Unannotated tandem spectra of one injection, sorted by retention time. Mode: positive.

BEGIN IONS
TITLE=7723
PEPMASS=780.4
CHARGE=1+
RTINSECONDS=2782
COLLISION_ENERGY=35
762.4 75
761.2 100
748.3 28
747.4 27
745.1 28
730.4 43
711.0 23
641.2 22
437.9 21
299.3 25
END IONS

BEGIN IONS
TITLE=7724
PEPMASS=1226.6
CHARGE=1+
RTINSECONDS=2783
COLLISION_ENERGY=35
1080.5 12
1065.5 5
1064.5 14
938.3 6
920.4 6
614.4 10
469.3 10
468.2 100
466.2 6
450.3 16
END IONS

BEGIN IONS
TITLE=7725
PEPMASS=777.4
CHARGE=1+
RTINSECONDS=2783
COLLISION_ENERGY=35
759.3 20
751.7 14
689.8 17
662.6 31
655.1 13
609.3 26
565.2 100
537.3 15
423.3 46
306.3 12
END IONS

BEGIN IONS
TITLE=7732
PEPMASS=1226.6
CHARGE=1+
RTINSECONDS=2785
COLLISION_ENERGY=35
1208.5 7
1080.5 13
1064.5 11
938.4 6
920.4 4
756.4 5
614.3 7
468.3 100
466.3 7
450.3 12
END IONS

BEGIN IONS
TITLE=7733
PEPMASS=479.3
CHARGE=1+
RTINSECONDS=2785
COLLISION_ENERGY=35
461.2 100
443.3 23
425.3 9
317.1 14
299.2 45
281.2 22
271.2 16
253.2 17
201.2 8
189.1 7
END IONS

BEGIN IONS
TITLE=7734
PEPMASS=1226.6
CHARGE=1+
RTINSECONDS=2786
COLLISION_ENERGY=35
1208.6 6
1080.5 10
1064.4 11
938.4 6
920.3 5
614.3 7
469.3 11
468.2 100
466.3 7
450.3 11
END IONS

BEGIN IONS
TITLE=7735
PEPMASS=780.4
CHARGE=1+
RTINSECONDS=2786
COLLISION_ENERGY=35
762.4 100
761.2 59
759.7 67
748.4 56
747.3 70
744.2 61
743.1 33
706.9 58
670.6 29
618.3 36
END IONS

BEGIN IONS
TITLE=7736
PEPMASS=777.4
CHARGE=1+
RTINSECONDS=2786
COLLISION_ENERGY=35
762.1 17
759.3 49
758.6 15
733.9 17
712.7 12
691.2 15
609.1 38
565.3 100
397.4 21
355.2 12
END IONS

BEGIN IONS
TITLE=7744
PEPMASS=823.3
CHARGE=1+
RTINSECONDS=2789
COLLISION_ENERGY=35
805.2 8
791.3 100
787.2 33
773.2 11
755.4 9
747.3 4
666.2 50
652.1 5
634.3 10
608.3 12
END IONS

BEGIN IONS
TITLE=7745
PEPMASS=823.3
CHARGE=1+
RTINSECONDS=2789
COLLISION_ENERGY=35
805.2 7
792.3 28
791.3 100
788.3 8
787.3 31
773.3 10
755.3 8
667.3 11
666.3 49
608.3 13
END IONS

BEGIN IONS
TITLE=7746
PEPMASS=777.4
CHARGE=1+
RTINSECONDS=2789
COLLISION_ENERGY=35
733.0 25
722.5 24
708.1 26
696.3 27
662.4 41
609.5 50
565.3 100
537.3 36
423.3 74
397.2 25
END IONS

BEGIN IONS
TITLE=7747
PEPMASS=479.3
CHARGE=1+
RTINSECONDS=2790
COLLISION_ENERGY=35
462.3 100
461.5 38
444.3 32
318.3 14
317.1 11
300.3 37
299.2 15
282.1 20
281.1 12
254.2 12
END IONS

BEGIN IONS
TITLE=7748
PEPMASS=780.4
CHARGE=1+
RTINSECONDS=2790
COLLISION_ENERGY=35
765.6 48
763.3 100
759.4 39
720.0 61
712.6 66
700.1 63
657.9 45
560.3 40
509.6 46
299.5 43
END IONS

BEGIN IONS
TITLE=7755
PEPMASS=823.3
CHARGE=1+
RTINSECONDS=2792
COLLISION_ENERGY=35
805.2 7
791.2 100
787.3 27
773.3 12
755.2 11
747.3 4
666.2 49
652.1 4
634.2 9
608.3 14
END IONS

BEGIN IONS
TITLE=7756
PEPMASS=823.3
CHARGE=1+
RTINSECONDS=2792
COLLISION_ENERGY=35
805.2 8
792.3 34
791.3 100
788.3 9
787.3 24
773.3 9
667.3 14
666.2 45
634.2 7
608.3 11
END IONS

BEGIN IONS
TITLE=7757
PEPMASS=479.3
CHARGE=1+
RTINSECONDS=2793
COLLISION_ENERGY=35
462.2 100
461.3 41
444.3 27
443.3 13
300.2 33
299.2 31
282.2 17
281.2 18
272.2 11
253.2 13
END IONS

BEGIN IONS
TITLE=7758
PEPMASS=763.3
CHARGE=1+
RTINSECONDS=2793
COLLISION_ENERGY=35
745.3 100
744.4 52
738.2 33
731.3 100
729.3 32
714.6 49
710.5 38
584.5 35
547.2 37
264.1 38
END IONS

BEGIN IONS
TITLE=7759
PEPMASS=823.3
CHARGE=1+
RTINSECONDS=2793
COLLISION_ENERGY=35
793.3 100
792.3 59
789.3 21
788.3 13
775.2 10
668.3 31
667.2 32
666.2 8
610.4 9
609.3 10
END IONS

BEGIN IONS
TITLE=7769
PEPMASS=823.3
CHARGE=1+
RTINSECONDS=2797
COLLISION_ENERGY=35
805.2 6
791.3 100
787.2 24
773.3 12
755.3 8
747.2 4
666.2 48
652.1 6
634.3 10
608.3 14
END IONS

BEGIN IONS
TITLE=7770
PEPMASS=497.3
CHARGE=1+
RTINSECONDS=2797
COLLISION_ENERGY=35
479.1 100
474.0 8
473.0 28
469.2 11
461.2 53
443.3 23
407.4 39
317.2 12
299.1 10
205.1 22
END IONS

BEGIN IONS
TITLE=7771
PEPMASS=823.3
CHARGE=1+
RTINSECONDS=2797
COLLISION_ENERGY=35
805.2 7
792.3 26
791.3 100
787.2 22
773.2 11
755.4 9
667.2 9
666.2 47
634.3 7
608.3 12
END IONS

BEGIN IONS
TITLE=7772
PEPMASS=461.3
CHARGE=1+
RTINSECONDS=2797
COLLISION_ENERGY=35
443.3 100
425.2 25
407.2 13
389.3 7
299.2 60
281.2 38
271.2 15
253.1 32
225.1 7
187.1 9
END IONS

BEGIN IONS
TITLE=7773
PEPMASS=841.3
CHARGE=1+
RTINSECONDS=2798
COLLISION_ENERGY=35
824.5 20
823.2 100
809.3 31
805.3 24
792.6 14
791.4 9
790.8 16
773.3 9
746.5 8
737.0 13
END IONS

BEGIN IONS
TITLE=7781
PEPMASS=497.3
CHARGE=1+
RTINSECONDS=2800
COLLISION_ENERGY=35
479.3 99
474.0 100
473.1 74
469.3 96
461.3 76
460.6 35
425.4 34
335.2 31
264.1 41
205.0 28
END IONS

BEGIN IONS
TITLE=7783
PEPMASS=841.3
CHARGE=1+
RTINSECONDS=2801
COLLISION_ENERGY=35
824.6 27
823.1 100
818.8 15
809.2 18
805.4 34
791.4 45
755.4 15
684.8 14
679.3 28
572.3 14
END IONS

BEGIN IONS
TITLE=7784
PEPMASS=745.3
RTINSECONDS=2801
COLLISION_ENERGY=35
727.4 96
726.6 100
713.4 66
712.2 59
709.2 61
678.1 46
642.8 83
638.7 42
609.8 40
577.3 36
END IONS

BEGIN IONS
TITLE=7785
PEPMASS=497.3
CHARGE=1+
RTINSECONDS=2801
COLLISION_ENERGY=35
489.2 10
480.2 75
474.0 8
462.4 28
425.8 8
412.3 100
407.8 24
401.4 7
354.9 16
336.1 9
END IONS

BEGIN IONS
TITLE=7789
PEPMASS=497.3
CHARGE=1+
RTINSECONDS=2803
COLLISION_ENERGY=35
481.8 54
480.3 100
479.1 91
473.9 53
470.4 38
468.8 65
461.1 43
441.1 35
407.9 45
355.7 52
END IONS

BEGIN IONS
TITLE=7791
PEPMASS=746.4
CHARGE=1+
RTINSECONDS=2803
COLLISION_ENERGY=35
406.3 67
363.4 4
347.2 29
345.3 100
327.2 5
301.3 5
283.2 7
277.2 8
255.2 11
227.2 7
END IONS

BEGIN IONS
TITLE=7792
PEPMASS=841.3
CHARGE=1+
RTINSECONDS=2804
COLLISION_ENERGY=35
823.4 94
822.7 100
809.4 59
805.1 95
791.5 97
756.0 31
740.9 43
679.5 38
647.5 65
569.4 31
END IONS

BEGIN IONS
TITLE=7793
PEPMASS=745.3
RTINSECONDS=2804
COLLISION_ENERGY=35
727.8 20
727.0 100
725.9 20
724.6 38
723.6 33
662.3 27
659.4 25
655.3 18
583.2 19
478.3 19
END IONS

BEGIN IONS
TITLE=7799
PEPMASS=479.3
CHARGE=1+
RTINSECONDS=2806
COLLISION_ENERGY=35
461.2 100
443.2 21
317.1 23
299.2 35
281.1 21
271.3 7
253.2 14
203.1 8
201.0 8
189.1 10
END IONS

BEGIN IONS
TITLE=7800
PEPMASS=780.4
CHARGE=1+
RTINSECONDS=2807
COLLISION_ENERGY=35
762.3 100
761.4 90
752.9 73
747.3 27
744.6 82
617.4 37
555.7 33
497.3 32
479.2 45
461.4 29
END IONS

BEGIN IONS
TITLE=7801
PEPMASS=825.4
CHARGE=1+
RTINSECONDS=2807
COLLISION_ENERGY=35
806.2 8
793.3 100
792.3 74
788.3 15
774.4 7
684.2 12
668.3 8
667.3 30
663.2 56
631.2 70
END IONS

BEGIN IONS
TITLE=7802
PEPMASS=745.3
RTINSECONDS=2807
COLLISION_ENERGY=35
728.7 29
727.2 100
726.2 91
713.4 30
703.9 45
638.3 34
582.6 38
561.2 23
387.2 69
296.2 30
END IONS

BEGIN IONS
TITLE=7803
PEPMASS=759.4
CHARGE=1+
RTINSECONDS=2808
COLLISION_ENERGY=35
746.5 22
741.4 100
740.4 42
727.4 37
700.2 26
699.1 21
677.3 24
625.6 24
543.5 31
426.2 24
END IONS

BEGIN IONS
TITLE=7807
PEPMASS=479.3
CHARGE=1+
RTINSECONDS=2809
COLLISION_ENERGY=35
461.5 100
460.9 17
443.2 20
425.2 12
317.2 17
299.3 37
281.2 26
271.1 15
253.2 25
189.1 11
END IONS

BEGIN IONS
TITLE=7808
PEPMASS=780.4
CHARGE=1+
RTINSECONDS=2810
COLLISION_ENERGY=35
762.5 22
761.7 100
748.3 29
747.2 18
743.7 29
659.1 21
618.3 17
617.5 25
600.4 21
532.7 20
END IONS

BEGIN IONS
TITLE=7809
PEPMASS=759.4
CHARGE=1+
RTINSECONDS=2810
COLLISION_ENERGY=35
742.3 19
741.2 100
729.0 38
725.8 29
720.7 33
696.2 23
689.0 48
635.3 18
597.2 24
433.1 42
END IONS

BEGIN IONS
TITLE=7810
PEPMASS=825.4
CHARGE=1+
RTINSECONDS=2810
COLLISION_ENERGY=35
807.3 9
793.3 100
792.3 50
788.2 11
775.3 7
774.1 8
684.2 15
667.3 17
663.2 78
631.3 100
END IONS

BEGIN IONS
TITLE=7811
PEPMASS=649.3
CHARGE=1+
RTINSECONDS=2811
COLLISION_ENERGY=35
631.3 9
519.1 100
502.3 2
501.2 19
390.1 27
371.2 4
353.2 2
261.1 4
242.1 8
200.1 1
END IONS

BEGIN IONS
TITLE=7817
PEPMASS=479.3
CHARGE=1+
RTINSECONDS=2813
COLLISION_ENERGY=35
461.4 100
443.3 39
389.3 10
299.2 43
281.3 11
280.6 8
271.1 13
253.1 28
201.1 17
187.1 9
END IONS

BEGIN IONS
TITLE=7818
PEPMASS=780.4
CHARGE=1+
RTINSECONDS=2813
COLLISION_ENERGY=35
762.2 100
748.2 25
747.2 29
745.0 31
744.3 29
726.1 24
707.9 22
691.4 24
641.9 26
618.4 22
END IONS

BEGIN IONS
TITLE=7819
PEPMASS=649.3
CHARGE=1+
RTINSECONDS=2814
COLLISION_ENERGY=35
631.3 9
613.2 2
520.0 1
519.2 100
502.3 3
501.1 22
390.1 29
371.1 5
261.1 4
242.0 7
END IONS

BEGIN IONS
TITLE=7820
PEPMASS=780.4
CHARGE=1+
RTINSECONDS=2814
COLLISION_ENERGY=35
763.2 100
762.3 30
749.1 63
745.2 32
741.0 28
699.1 25
675.5 33
619.5 27
618.3 47
385.2 40
END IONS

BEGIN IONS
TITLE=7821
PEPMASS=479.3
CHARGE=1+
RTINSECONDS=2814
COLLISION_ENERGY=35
470.9 15
462.2 100
461.3 17
444.4 19
434.7 19
318.6 14
300.4 26
268.4 12
226.1 13
187.2 12
END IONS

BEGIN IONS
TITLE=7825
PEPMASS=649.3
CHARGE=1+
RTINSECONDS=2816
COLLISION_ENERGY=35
631.2 10
519.1 100
502.2 2
501.2 21
390.1 28
371.1 5
303.1 2
261.2 4
242.1 8
200.1 1
END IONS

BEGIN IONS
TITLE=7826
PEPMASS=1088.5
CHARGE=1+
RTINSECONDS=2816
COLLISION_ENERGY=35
1060.9 27
1034.1 46
982.9 22
980.9 34
876.5 18
848.3 49
823.0 100
817.1 22
579.0 24
571.6 17
END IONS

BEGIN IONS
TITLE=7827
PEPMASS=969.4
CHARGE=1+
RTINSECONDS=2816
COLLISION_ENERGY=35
951.3 57
937.3 100
919.4 76
846.2 13
828.3 11
814.4 14
807.3 16
789.3 20
775.2 35
757.3 38
END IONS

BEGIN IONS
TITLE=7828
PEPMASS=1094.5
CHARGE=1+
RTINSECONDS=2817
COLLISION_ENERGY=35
932.5 11
792.3 23
774.4 10
770.5 47
630.4 7
612.2 10
611.3 6
468.2 100
466.3 6
450.3 13
END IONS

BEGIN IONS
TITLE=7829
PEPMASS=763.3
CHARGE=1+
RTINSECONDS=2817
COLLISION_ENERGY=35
750.3 31
745.3 100
734.4 49
708.1 26
614.0 26
600.4 24
596.1 25
593.4 25
579.0 35
286.8 24
END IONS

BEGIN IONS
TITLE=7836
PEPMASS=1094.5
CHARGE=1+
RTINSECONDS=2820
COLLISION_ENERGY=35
932.3 10
792.4 18
774.2 8
770.4 47
630.4 6
612.3 7
611.2 7
468.2 100
466.2 6
450.3 12
END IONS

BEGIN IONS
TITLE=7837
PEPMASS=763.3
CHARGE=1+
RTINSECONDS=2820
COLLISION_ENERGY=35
751.1 23
745.3 100
744.3 43
740.5 23
698.9 20
691.6 40
606.3 28
601.3 30
555.3 34
287.1 25
END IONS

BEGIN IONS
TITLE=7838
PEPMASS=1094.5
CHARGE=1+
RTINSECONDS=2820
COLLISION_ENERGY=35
932.3 9
792.4 18
774.4 11
771.4 18
770.4 46
630.3 8
612.3 7
469.3 17
468.2 100
450.3 11
END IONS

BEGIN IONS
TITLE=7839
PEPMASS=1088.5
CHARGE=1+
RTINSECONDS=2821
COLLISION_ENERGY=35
1070.6 67
1066.2 55
1047.8 32
1024.0 100
951.3 60
899.6 28
859.4 23
837.1 18
835.7 22
566.6 37
END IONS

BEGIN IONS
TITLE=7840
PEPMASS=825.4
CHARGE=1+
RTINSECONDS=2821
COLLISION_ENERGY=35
794.3 48
793.3 100
775.4 3
684.2 6
664.3 9
663.2 25
652.2 4
632.4 29
631.3 67
385.1 5
END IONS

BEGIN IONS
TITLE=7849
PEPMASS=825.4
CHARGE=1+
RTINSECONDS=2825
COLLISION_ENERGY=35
794.3 31
793.3 100
684.3 6
664.3 5
663.2 25
652.3 3
632.3 18
631.3 69
613.3 2
385.2 4
END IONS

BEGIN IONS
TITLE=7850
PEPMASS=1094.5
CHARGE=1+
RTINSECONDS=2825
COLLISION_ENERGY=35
932.4 12
792.4 20
774.3 13
770.5 51
630.3 8
612.2 6
611.1 12
468.2 100
466.3 7
450.2 13
END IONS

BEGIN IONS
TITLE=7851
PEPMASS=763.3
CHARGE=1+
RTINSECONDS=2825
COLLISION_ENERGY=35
745.3 58
744.3 76
738.1 51
737.2 97
731.9 53
719.5 100
684.6 50
681.3 51
611.7 53
287.0 100
END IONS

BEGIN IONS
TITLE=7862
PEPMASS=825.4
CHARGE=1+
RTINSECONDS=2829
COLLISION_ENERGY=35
794.3 31
793.2 100
684.2 6
664.2 6
663.2 22
652.3 4
632.4 18
631.3 72
613.4 2
385.3 4
END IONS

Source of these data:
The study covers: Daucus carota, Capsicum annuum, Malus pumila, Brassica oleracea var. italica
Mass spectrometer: LTQ-FT (Thermo Fisher Scientific)
This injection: isolate: KDRI2022_SE62_KP009; tissue: fruit; organism: Capsicum annuum
Dataset: LC-MS analysis of 15 vegetables and fruits
